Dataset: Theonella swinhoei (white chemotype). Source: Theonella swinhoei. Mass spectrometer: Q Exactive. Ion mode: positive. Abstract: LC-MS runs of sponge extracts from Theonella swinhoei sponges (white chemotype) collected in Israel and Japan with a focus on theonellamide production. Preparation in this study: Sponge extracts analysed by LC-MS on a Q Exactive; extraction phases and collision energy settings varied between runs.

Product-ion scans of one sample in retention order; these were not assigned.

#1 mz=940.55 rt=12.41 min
130.166	3,
361.102	5,
867.518	8,
879.560	6,
895.554	46,
896.051	31,
896.561	100,
897.070	74,
897.565	68,
898.057	52,
898.562	20

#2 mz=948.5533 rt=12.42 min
875.028	24,
875.525	28,
876.023	13,
883.024	16,
883.524	12,
884.018	7,
888.517	16,
896.560	12,
897.024	15,
897.526	19,
898.020	16,
898.537	7,
903.553	7,
904.057	17,
904.560	96,
905.061	100,
905.561	77,
906.065	49,
906.555	19,
919.010	11,
919.524	12,
927.061	14

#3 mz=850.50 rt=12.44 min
121.101	5,
123.080	4,
135.117	3,
139.111	3,
159.116	5,
163.112	4,
183.138	20,
223.168	15,
263.199	6,
267.058	4,
313.196	4,
581.275	19,
605.275	4,
606.283	100,
731.300	19,
747.296	19,
749.311	15,
755.135	5,
765.304	63,
790.374	24,
808.381	89,
831.442	22

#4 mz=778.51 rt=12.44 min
240.122	20,
306.169	4,
392.205	5,
416.243	13,
417.244	4,
448.270	7,
456.273	26,
457.276	8,
488.299	17,
489.305	8,
492.278	2,
496.303	2,
710.467	8,
711.465	4,
728.469	19,
729.474	10,
746.483	29,
747.490	14,
748.494	2,
760.499	17,
761.501	8,
778.508	100

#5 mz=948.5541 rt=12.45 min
733.408	5,
866.522	7,
875.020	24,
875.521	20,
876.033	17,
876.525	11,
883.525	5,
896.055	5,
896.562	14,
897.035	17,
897.522	18,
898.027	11,
904.053	9,
904.562	83,
905.062	100,
905.564	71,
906.064	33,
906.561	16,
919.012	9,
926.552	11,
927.051	11,
927.560	8

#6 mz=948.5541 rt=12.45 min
202.100	5,
866.022	5,
866.524	10,
875.016	17,
875.523	28,
876.028	14,
876.528	11,
888.018	4,
896.553	10,
897.025	9,
897.520	18,
898.533	10,
904.563	82,
905.064	100,
905.564	67,
906.066	34,
906.556	11,
918.054	4,
919.016	5,
926.556	8,
927.053	8,
928.042	4

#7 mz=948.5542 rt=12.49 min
762.950	7,
866.026	7,
875.024	17,
875.526	21,
876.029	16,
876.525	8,
888.526	4,
895.559	13,
896.063	6,
896.558	11,
897.027	12,
897.524	13,
898.022	10,
904.562	83,
905.064	100,
905.564	72,
906.065	39,
906.564	16,
919.514	6,
926.565	6,
927.064	11,
927.557	9

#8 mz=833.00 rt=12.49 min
119.085	15,
121.101	14,
123.080	41,
133.101	11,
135.116	12,
147.117	10,
149.132	15,
161.132	9,
163.111	9,
183.138	49,
185.096	9,
186.106	20,
191.142	13,
223.169	42,
230.096	14,
245.190	8,
263.200	15,
304.202	8,
452.223	10,
482.921	10,
811.501	14,
831.440	100

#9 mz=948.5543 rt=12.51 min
762.939	10,
867.017	5,
875.023	10,
875.524	17,
876.019	12,
876.535	10,
886.521	5,
896.060	13,
896.566	11,
897.037	11,
897.531	12,
898.022	15,
898.521	10,
904.562	53,
905.064	100,
905.563	79,
906.065	65,
906.560	29,
907.067	13,
927.065	9,
927.560	13,
928.063	11

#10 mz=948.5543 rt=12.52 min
733.414	3,
762.446	8,
762.948	4,
875.022	10,
875.527	14,
876.028	4,
889.017	4,
895.559	10,
896.057	7,
896.563	12,
897.032	8,
897.526	10,
898.537	4,
904.560	80,
905.063	100,
905.566	62,
906.067	29,
906.559	9,
907.066	3,
912.553	3,
927.060	11,
927.560	10

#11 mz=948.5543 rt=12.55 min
217.134	5,
312.192	7,
581.793	4,
762.939	5,
875.020	7,
876.022	8,
895.554	18,
896.062	15,
896.564	19,
897.034	16,
897.539	6,
903.548	6,
904.050	8,
904.564	93,
905.065	100,
905.563	60,
906.066	36,
906.563	21,
926.552	16,
927.047	5,
927.561	8,
928.053	5

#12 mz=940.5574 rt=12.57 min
579.531	2,
611.667	2,
747.132	2,
858.026	2,
858.523	3,
867.025	6,
867.528	9,
868.030	3,
868.532	2,
878.556	10,
879.561	3,
880.550	3,
887.549	3,
895.557	12,
896.050	9,
896.564	100,
897.065	95,
897.566	69,
898.062	37,
898.567	11,
914.573	6,
915.587	2

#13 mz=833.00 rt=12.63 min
121.101	30,
123.080	60,
133.101	16,
135.116	38,
139.111	14,
145.101	16,
147.117	33,
149.132	34,
165.127	14,
175.147	14,
183.137	74,
186.105	36,
223.169	65,
263.200	31,
267.231	16,
300.136	17,
787.461	15,
810.502	16,
811.000	29,
811.510	28,
812.010	14,
831.444	100

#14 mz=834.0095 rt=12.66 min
119.085	26,
121.101	41,
123.080	66,
125.096	25,
133.101	26,
135.116	33,
139.111	15,
145.101	15,
147.117	55,
149.132	46,
155.106	28,
161.132	31,
163.111	15,
175.148	17,
183.138	85,
186.106	28,
223.169	100,
245.189	15,
263.200	45,
267.231	35,
452.222	15,
811.004	15

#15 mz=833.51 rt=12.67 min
119.085	15,
121.101	27,
123.080	65,
133.101	28,
135.117	30,
145.101	15,
147.116	39,
149.132	38,
155.106	27,
159.117	27,
161.132	32,
175.148	15,
183.137	90,
186.106	38,
191.143	27,
223.169	100,
263.200	38,
300.138	26,
452.221	33,
811.003	15,
811.504	17,
831.448	33

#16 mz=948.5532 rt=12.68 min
762.437	6,
763.450	7,
875.035	15,
875.527	21,
876.033	14,
876.533	8,
888.523	10,
895.560	7,
896.558	13,
897.030	18,
897.524	20,
898.024	11,
898.532	7,
904.059	7,
904.563	78,
905.063	100,
905.564	67,
906.061	38,
906.563	13,
919.020	8,
919.517	7,
927.053	9

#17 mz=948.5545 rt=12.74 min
134.061	3,
150.182	3,
203.146	4,
368.037	5,
517.332	5,
875.027	9,
897.038	10,
897.512	9,
903.557	8,
904.058	9,
904.560	78,
905.062	100,
905.562	78,
906.063	45,
906.567	18,
919.012	7

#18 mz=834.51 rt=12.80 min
119.085	19,
121.101	30,
123.080	41,
133.101	19,
135.117	28,
139.111	23,
147.116	36,
149.132	20,
155.106	19,
161.132	19,
173.132	21,
183.137	100,
187.147	20,
223.169	67,
227.179	19,
263.200	53,
267.231	22,
452.222	21,
553.256	24,
568.304	22,
612.330	38,
796.489	19

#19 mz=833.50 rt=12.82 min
121.101	26,
123.080	40,
135.116	26,
145.101	22,
147.116	29,
149.132	29,
155.106	22,
161.132	18,
165.127	21,
175.148	19,
183.138	100,
191.142	24,
219.174	19,
223.169	56,
230.096	28,
263.199	50,
267.231	25,
356.164	17,
452.223	28,
553.260	18,
612.330	31,
828.522	11

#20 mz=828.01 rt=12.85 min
119.085	9,
121.101	20,
123.081	35,
125.096	9,
135.116	8,
147.117	20,
149.132	10,
155.106	20,
161.132	8,
163.111	8,
165.127	8,
183.137	86,
184.141	16,
191.143	8,
223.169	100,
224.172	10,
263.200	29,
267.232	9,
289.215	8,
394.215	9,
634.388	15,
783.447	25

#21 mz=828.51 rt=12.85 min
121.101	23,
123.081	35,
125.096	10,
133.101	9,
135.117	10,
147.116	19,
149.132	10,
155.106	23,
161.132	10,
183.138	82,
184.141	8,
191.142	11,
205.158	9,
223.169	100,
224.172	10,
263.200	27,
267.233	7,
394.215	18,
634.384	10,
783.449	32,
784.448	22,
807.484	8

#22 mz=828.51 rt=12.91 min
121.101	15,
123.080	28,
125.096	7,
145.101	13,
147.116	20,
155.107	13,
165.127	12,
175.148	7,
179.142	8,
183.138	75,
184.141	7,
191.142	7,
203.143	7,
223.169	100,
224.173	19,
263.200	21,
267.231	12,
394.218	22,
438.203	6,
582.316	13,
634.389	7,
808.000	16

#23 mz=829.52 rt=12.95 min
121.101	9,
123.080	24,
125.096	8,
147.116	21,
149.132	9,
155.106	9,
159.117	7,
161.132	8,
163.111	9,
165.127	8,
183.138	69,
187.147	9,
205.159	7,
223.169	100,
224.172	17,
263.200	20,
394.214	16,
438.205	8,
582.313	19,
634.387	17,
807.483	18,
808.493	21

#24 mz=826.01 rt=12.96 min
119.085	9,
121.101	22,
123.081	47,
125.096	10,
135.117	10,
139.111	12,
145.101	12,
147.116	32,
149.132	23,
159.117	9,
161.132	27,
163.112	9,
165.127	14,
173.132	10,
175.148	12,
183.137	90,
191.143	12,
223.169	100,
263.200	36,
267.232	11,
582.318	9,
744.971	8

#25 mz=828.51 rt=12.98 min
121.101	14,
123.080	23,
133.101	10,
135.116	10,
145.101	10,
147.117	21,
149.132	11,
155.107	15,
161.132	12,
163.112	11,
165.127	11,
183.138	63,
184.141	10,
223.169	100,
224.172	17,
263.200	22,
267.231	13,
289.215	10,
394.215	23,
582.316	20,
634.387	9,
807.481	11

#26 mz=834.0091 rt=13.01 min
119.085	28,
121.101	42,
123.080	68,
133.101	17,
135.117	32,
147.117	43,
149.132	38,
159.117	17,
161.132	37,
175.148	17,
183.137	98,
186.106	79,
191.142	30,
205.158	27,
223.168	100,
230.095	55,
263.201	58,
267.231	17,
452.220	35,
612.331	39,
813.997	40,
814.501	37

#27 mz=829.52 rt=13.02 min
123.080	26,
125.096	12,
133.101	11,
147.117	20,
155.106	11,
161.132	11,
163.112	13,
165.127	13,
175.148	11,
179.143	11,
183.138	73,
191.143	12,
223.169	100,
224.172	15,
251.200	11,
263.200	28,
267.231	11,
394.216	23,
504.287	12,
582.320	28,
634.389	15,
807.474	17

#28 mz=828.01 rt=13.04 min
121.101	13,
123.080	24,
135.116	12,
139.111	11,
145.101	11,
147.117	18,
149.132	12,
155.106	14,
161.132	14,
165.127	10,
183.138	67,
191.142	11,
223.169	100,
224.172	13,
263.200	25,
267.232	11,
394.214	20,
538.293	11,
582.321	34,
583.325	11,
634.388	11,
807.481	16

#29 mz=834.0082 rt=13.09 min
121.101	38,
123.080	49,
125.096	30,
135.116	33,
139.111	27,
145.101	27,
147.116	32,
149.132	48,
155.106	30,
163.112	16,
173.132	29,
183.138	100,
186.105	78,
187.148	26,
191.142	32,
223.169	97,
230.096	58,
263.200	61,
267.232	27,
300.136	25,
813.997	25,
815.005	25

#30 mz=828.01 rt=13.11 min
119.085	12,
121.101	16,
123.080	24,
125.096	14,
135.116	15,
147.116	20,
149.132	15,
155.106	22,
161.132	18,
163.111	12,
165.127	14,
183.138	72,
191.143	12,
205.158	11,
223.169	100,
224.172	19,
263.200	28,
267.231	15,
394.215	19,
538.292	13,
582.319	40,
807.480	22

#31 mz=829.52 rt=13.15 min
121.101	16,
123.080	30,
125.096	8,
147.116	18,
149.132	15,
155.106	17,
161.132	8,
163.111	8,
165.127	8,
183.137	59,
184.141	8,
187.147	8,
223.169	100,
224.173	15,
263.200	29,
370.141	9,
394.214	22,
438.206	9,
582.320	47,
583.323	19,
634.387	8,
807.486	16

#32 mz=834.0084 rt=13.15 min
121.101	34,
123.080	70,
129.090	13,
133.101	18,
135.117	39,
139.112	13,
145.100	14,
147.116	47,
149.132	44,
161.132	19,
183.138	99,
186.105	61,
187.148	37,
191.143	20,
223.168	100,
230.095	52,
263.200	36,
267.232	14,
356.162	16,
814.000	37,
814.499	15,
828.507	16

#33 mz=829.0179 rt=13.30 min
121.101	15,
123.080	52,
135.116	18,
147.116	37,
155.106	29,
163.111	16,
183.138	93,
184.141	14,
191.142	16,
223.168	100,
263.200	44,
267.232	14,
394.216	42,
438.207	17,
538.293	27,
582.320	75,
583.321	44,
634.388	27,
789.474	18,
807.485	48,
808.486	15,
809.490	17

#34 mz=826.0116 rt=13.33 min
119.085	30,
121.101	35,
123.080	57,
129.091	14,
133.101	16,
135.117	29,
139.111	28,
145.101	25,
147.116	43,
149.132	41,
153.055	29,
159.116	15,
163.111	16,
165.127	16,
175.148	14,
183.138	100,
191.143	31,
223.169	79,
263.199	47,
267.231	26,
452.220	30,
612.334	16

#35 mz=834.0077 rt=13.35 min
121.101	41,
123.080	52,
133.101	25,
135.117	38,
145.101	28,
147.116	30,
149.132	40,
155.106	24,
161.132	29,
163.111	24,
165.127	24,
183.138	100,
191.143	28,
223.168	67,
245.190	24,
263.201	49,
267.232	47,
424.225	25,
452.221	57,
612.332	34,
813.996	26,
814.501	49

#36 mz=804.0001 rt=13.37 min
119.085	15,
121.101	36,
123.081	69,
133.101	28,
135.116	36,
139.111	17,
145.101	25,
147.117	32,
149.132	37,
155.106	16,
159.116	16,
183.138	100,
191.143	31,
223.169	44,
245.189	29,
263.200	68,
267.231	25,
356.165	27,
452.220	41,
492.249	29,
582.319	29,
610.314	29

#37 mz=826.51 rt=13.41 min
121.101	37,
123.080	43,
135.116	32,
145.101	30,
147.116	36,
149.132	28,
155.106	30,
159.117	23,
161.132	27,
163.112	25,
165.127	24,
173.132	23,
183.137	100,
186.105	41,
191.143	25,
223.169	71,
230.095	33,
263.199	34,
267.232	30,
612.333	23,
805.996	45,
806.503	40

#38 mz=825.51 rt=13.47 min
121.101	31,
123.080	39,
133.101	23,
135.117	27,
145.101	13,
147.116	29,
149.132	30,
155.107	22,
159.117	14,
161.132	30,
165.127	13,
175.148	24,
183.138	100,
186.105	23,
187.148	14,
191.143	26,
223.168	75,
224.174	22,
263.200	25,
267.231	12,
452.219	14,
612.329	24

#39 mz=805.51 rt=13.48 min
119.085	17,
121.101	35,
123.080	57,
133.101	26,
135.117	39,
137.096	15,
147.117	52,
149.132	36,
151.111	14,
155.107	27,
159.116	15,
161.132	29,
183.138	100,
191.142	32,
223.169	51,
263.200	44,
267.232	40,
452.220	50,
485.250	60,
496.203	21,
568.303	18,
612.330	38

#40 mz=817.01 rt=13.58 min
121.101	28,
123.080	40,
125.096	14,
133.101	15,
135.117	30,
147.116	39,
149.132	33,
155.106	27,
159.117	16,
161.132	15,
183.138	100,
187.147	14,
223.169	49,
245.189	14,
263.199	42,
280.263	27,
424.223	14,
452.220	13,
582.320	13,
794.001	45,
794.499	49,
795.007	24

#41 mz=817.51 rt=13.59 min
121.101	26,
123.080	38,
125.096	20,
133.101	21,
135.116	22,
139.111	13,
145.101	25,
147.117	29,
149.132	25,
155.106	35,
159.116	30,
161.132	23,
165.127	23,
183.138	100,
223.169	70,
227.178	21,
263.200	49,
267.231	21,
280.262	23,
452.221	31,
610.310	22,
794.496	39

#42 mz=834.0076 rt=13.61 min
121.101	31,
123.080	54,
133.101	15,
135.116	31,
139.112	14,
147.116	35,
149.132	30,
155.107	27,
161.132	29,
163.111	17,
165.127	31,
175.148	14,
183.137	100,
184.141	16,
223.169	94,
263.200	36,
406.215	17,
452.225	15,
646.389	30,
647.392	14,
813.998	16,
814.500	31

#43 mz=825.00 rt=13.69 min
121.101	12,
123.080	43,
125.096	13,
135.117	24,
145.101	11,
147.117	35,
149.132	24,
155.106	13,
159.116	12,
161.132	14,
175.148	12,
183.138	79,
186.105	100,
187.147	11,
191.143	14,
223.169	92,
230.095	79,
263.199	39,
424.225	12,
801.994	12,
802.499	27,
803.002	13

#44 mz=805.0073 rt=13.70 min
121.101	48,
123.081	62,
125.096	19,
135.116	36,
145.101	36,
147.117	29,
149.132	54,
155.106	39,
159.116	19,
161.132	32,
163.111	17,
175.148	18,
183.137	100,
191.142	37,
223.169	54,
263.200	51,
267.230	44,
452.222	49,
612.328	56,
613.335	20,
778.475	18,
796.494	38

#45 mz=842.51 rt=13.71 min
121.101	20,
123.080	34,
125.096	10,
135.116	10,
139.111	17,
147.116	32,
155.106	22,
161.132	17,
175.148	17,
183.138	81,
191.142	10,
223.169	100,
263.199	40,
422.210	24,
466.199	18,
566.286	15,
610.312	52,
611.318	22,
662.383	21,
821.988	17,
823.003	18,
835.475	18

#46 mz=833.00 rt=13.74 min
121.101	25,
123.080	100,
125.096	13,
135.117	29,
145.101	13,
147.116	41,
149.132	12,
155.106	13,
159.116	14,
161.132	15,
163.112	15,
165.127	13,
175.148	25,
183.137	73,
191.142	15,
223.169	82,
263.200	33,
267.230	15,
382.141	14,
406.214	35,
452.219	13,
550.292	15

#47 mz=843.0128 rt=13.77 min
121.101	8,
123.080	15,
135.116	9,
147.115	8,
183.138	47,
184.140	7,
191.143	9,
201.164	7,
223.169	73,
263.198	21,
564.978	8,
576.291	7,
611.321	7,
632.331	7,
641.371	8,
803.733	7,
805.001	7,
821.997	13,
822.498	13,
823.006	100,
823.496	52,
824.005	41

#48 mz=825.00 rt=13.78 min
119.085	18,
121.101	31,
123.080	62,
125.096	17,
133.101	16,
135.116	33,
145.101	29,
147.116	40,
149.132	34,
159.116	17,
161.132	16,
165.127	16,
175.148	14,
183.138	100,
186.106	33,
223.169	95,
230.096	30,
263.200	52,
267.231	30,
452.221	51,
612.331	30,
802.480	13

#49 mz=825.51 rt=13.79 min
121.101	32,
123.080	59,
125.096	14,
135.117	31,
139.111	25,
145.101	12,
147.117	39,
149.132	31,
155.107	14,
161.132	26,
163.112	12,
173.132	12,
175.148	14,
183.138	91,
186.106	38,
191.143	16,
223.169	100,
230.096	16,
263.200	43,
267.232	30,
452.220	31,
612.326	12

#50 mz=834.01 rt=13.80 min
121.101	30,
123.080	65,
133.101	14,
135.116	24,
139.111	12,
147.116	31,
149.132	14,
155.106	23,
159.117	23,
161.132	13,
173.132	13,
183.138	80,
191.143	22,
223.169	100,
263.200	25,
406.214	21,
594.316	26,
612.321	13,
796.488	12,
812.991	36,
813.489	52,
813.996	35

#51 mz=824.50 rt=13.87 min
121.101	37,
123.081	54,
135.117	40,
145.101	35,
147.116	43,
149.132	44,
155.106	28,
159.116	30,
161.132	38,
165.127	30,
183.138	100,
191.142	35,
223.168	88,
263.199	58,
267.231	36,
321.132	44,
424.225	34,
452.223	60,
568.303	35,
612.334	51,
613.332	35,
803.506	40

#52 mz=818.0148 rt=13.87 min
119.085	37,
121.101	36,
123.080	50,
133.101	26,
135.117	44,
139.112	27,
145.101	36,
147.117	50,
149.132	49,
155.107	24,
159.116	29,
161.132	30,
163.111	24,
183.137	100,
191.143	31,
223.169	56,
263.200	42,
267.231	32,
424.223	24,
452.220	66,
492.252	23,
612.331	53

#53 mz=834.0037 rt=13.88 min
121.101	23,
123.080	35,
135.117	20,
145.101	19,
147.116	30,
149.132	23,
155.106	22,
161.132	19,
183.138	77,
191.143	21,
205.159	18,
223.169	100,
224.172	18,
263.200	30,
267.231	23,
406.215	23,
594.317	39,
595.329	17,
646.386	19,
812.991	35,
813.492	39,
813.994	33

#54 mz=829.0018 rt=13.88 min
183.137	4,
223.169	4,
495.328	4,
664.887	9,
665.394	8,
665.893	5,
717.453	18,
718.455	9,
781.993	5,
782.492	6,
782.993	5,
789.502	3,
798.004	14,
798.506	18,
799.004	14,
799.502	6,
807.009	88,
807.510	100,
808.011	66,
808.511	29,
809.010	9,
809.515	5

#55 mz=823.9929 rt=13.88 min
121.101	38,
123.081	49,
125.096	23,
129.091	14,
135.117	29,
147.116	38,
149.132	36,
155.106	24,
161.132	26,
165.127	23,
175.148	26,
183.138	84,
191.143	27,
223.169	100,
263.200	38,
267.231	28,
294.278	22,
568.308	20,
612.331	28,
802.999	43,
803.510	40,
804.012	26

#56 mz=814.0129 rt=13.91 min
121.101	11,
123.080	31,
133.101	14,
145.101	10,
147.116	29,
149.132	13,
155.106	27,
161.132	13,
163.111	11,
183.138	77,
223.169	100,
263.200	34,
294.279	12,
356.162	10,
424.226	36,
508.280	12,
568.305	13,
612.329	67,
664.399	25,
682.412	13,
792.992	28,
793.493	19

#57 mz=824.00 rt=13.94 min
121.101	34,
123.080	62,
135.116	37,
147.117	29,
149.132	39,
155.106	18,
159.116	17,
161.132	28,
173.132	16,
183.137	85,
186.105	52,
191.143	19,
223.169	100,
230.095	17,
245.190	17,
263.200	65,
321.134	28,
452.221	44,
612.323	17,
803.000	72,
803.505	47,
804.005	28

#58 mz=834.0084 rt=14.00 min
121.101	23,
123.080	33,
147.116	28,
149.132	24,
161.132	24,
165.128	20,
183.138	88,
191.143	20,
223.169	100,
224.172	23,
263.200	40,
267.231	21,
382.142	20,
406.215	60,
450.204	25,
513.281	66,
550.297	25,
560.270	20,
562.255	62,
594.322	65,
595.327	23,
646.385	21

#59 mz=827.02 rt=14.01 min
119.085	11,
121.101	29,
123.080	38,
133.101	13,
135.116	22,
139.112	11,
147.116	26,
149.132	22,
155.106	27,
161.132	25,
165.127	12,
183.138	88,
186.106	28,
187.148	12,
223.168	100,
224.173	17,
230.096	21,
263.200	47,
804.992	23,
805.490	30,
805.996	20,
807.004	32

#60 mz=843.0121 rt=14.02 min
121.101	5,
123.080	10,
139.111	4,
161.132	4,
183.138	16,
205.159	4,
223.169	26,
263.200	9,
422.207	4,
513.340	8,
594.315	4,
609.401	4,
610.311	11,
767.452	11,
813.998	10,
814.503	4,
821.997	17,
822.502	26,
823.004	100,
823.505	85,
824.003	21,
841.481	35

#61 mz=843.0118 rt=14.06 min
121.101	6,
123.080	7,
133.101	3,
147.116	6,
149.132	4,
155.106	6,
161.132	3,
165.127	3,
175.148	3,
183.137	15,
223.169	19,
263.200	8,
513.339	10,
514.343	3,
610.317	6,
611.322	6,
798.476	3,
822.005	16,
822.502	21,
823.001	21,
823.508	7,
841.485	100

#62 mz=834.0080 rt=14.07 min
123.080	24,
147.117	17,
149.132	11,
155.106	16,
183.138	49,
223.169	66,
263.200	22,
370.223	20,
371.218	9,
398.218	19,
406.215	18,
500.274	10,
513.281	92,
514.282	28,
562.255	100,
563.257	28,
594.314	10,
812.988	21,
813.491	25,
813.996	38,
814.507	18,
815.008	24

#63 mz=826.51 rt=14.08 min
121.101	34,
123.080	46,
125.096	30,
133.101	30,
135.117	29,
139.111	16,
145.101	30,
147.116	44,
149.132	44,
159.117	17,
173.132	17,
175.148	18,
183.138	99,
186.106	49,
223.169	100,
230.095	34,
263.200	54,
267.231	32,
452.223	29,
797.485	16,
806.492	16,
807.007	33
